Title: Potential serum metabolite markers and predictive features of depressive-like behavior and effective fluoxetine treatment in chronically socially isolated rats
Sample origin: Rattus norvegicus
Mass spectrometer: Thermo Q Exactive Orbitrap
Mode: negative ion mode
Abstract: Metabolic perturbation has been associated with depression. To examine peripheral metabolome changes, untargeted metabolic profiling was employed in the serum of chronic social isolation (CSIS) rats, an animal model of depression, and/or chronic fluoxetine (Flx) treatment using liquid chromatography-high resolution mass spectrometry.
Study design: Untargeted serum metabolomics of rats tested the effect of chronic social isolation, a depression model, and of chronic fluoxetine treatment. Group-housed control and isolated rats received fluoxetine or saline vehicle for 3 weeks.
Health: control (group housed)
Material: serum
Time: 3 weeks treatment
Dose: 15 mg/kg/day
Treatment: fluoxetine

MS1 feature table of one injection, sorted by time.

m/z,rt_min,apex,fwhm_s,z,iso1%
577.341,16.50,1.4e5,17,-,-
273.029,16.50,1.3e5,13,-,-
114.057,16.50,9.1e4,13,-,-
209.082,16.50,8.1e4,13,-,-
229.118,16.50,7.5e4,13,-,-
437.248,16.50,6.8e4,13,-,-
165.090,16.50,6.2e4,13,-,-
447.141,16.50,5.4e4,13,-,-
182.116,16.50,5.4e4,13,-,-
251.100,16.50,5.2e4,16,-,-
584.323,16.50,4.7e4,13,-,-
144.068,16.50,4.1e4,826,-,-
557.304,16.50,3.9e4,13,-,-
236.100,16.50,3.8e4,13,-,-
379.207,16.50,2.8e4,13,-,-
211.079,16.50,2.8e4,10,-,-
383.193,16.50,2.8e4,13,-,-
257.066,16.50,2.2e4,10,-,-
124.042,16.50,2.2e4,238,-,-
316.115,16.50,2.1e4,30,-,-
142.052,16.50,2.0e4,563,-,-
177.089,16.50,1.9e4,13,-,-
559.302,16.50,1.6e4,13,-,-
112.042,16.50,1.6e4,99,-,-
185.119,16.50,1.6e4,69,-,-
158.016,16.50,1.5e4,36,-,-
159.031,16.50,1.2e4,83,-,-
153.031,16.50,1.0e4,30,-,-
303.233,16.50,9.1e3,148,-,-
163.041,16.50,9.0e3,43,-,-
342.189,16.56,8.4e4,13,-,-
221.013,16.56,6.5e4,69,-,-
173.046,16.56,5.3e4,16,-,-
138.032,16.56,3.7e4,83,-,-
137.091,16.56,2.6e4,20,-,-
173.081,16.56,2.6e4,13,-,-
148.045,16.56,2.5e4,23,-,-
129.040,16.56,1.1e4,112,-,-
204.049,16.56,9.0e3,26,-,-
162.021,16.56,8.7e3,258,-,-
